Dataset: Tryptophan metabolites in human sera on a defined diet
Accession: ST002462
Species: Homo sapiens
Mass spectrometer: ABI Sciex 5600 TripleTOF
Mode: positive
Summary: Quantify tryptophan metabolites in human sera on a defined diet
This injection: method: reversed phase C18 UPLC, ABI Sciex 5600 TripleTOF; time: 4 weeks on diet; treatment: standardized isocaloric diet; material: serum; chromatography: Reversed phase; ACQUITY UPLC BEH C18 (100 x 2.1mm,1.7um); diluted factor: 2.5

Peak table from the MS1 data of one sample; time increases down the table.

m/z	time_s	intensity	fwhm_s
208.967	297	5.7e2	11
207.085	297	3.1e2	18
279.127	297	2.6e2	25
218.953	297	1.2e2	16
237.969	297	1.1e2	25
172.114	297	1.0e2	14
245.920	297	1.0e2	21
113.117	297	9.8e1	71
109.074	297	9.6e1	11
186.005	297	6.7e1	30
195.970	297	6.1e1	16
169.103	299	8.4e2	9
222.135	299	9.3e1	14
105.079	299	8.0e1	14
137.109	301	1.0e2	11
201.977	301	8.8e1	16
299.082	304	4.1e2	21
111.054	304	2.9e2	23
214.168	304	2.7e2	11
84.003	304	2.0e2	16
148.054	304	1.6e2	14
185.006	304	7.5e1	28
301.231	306	1.1e3	7
259.196	306	1.0e3	7
319.212	306	3.9e2	11
327.120	306	2.7e2	9
142.100	306	2.3e2	14
128.082	306	2.1e2	14
355.154	306	1.6e2	34
160.978	306	1.2e2	60
154.139	306	8.6e1	23
81.944	306	6.3e1	28
114.101	308	6.8e2	9
166.103	308	5.5e2	9
215.149	311	6.9e2	21
167.103	311	5.5e2	11
177.090	311	3.6e2	18
220.137	311	3.3e2	37
153.142	311	1.6e2	32
211.158	311	1.5e2	14
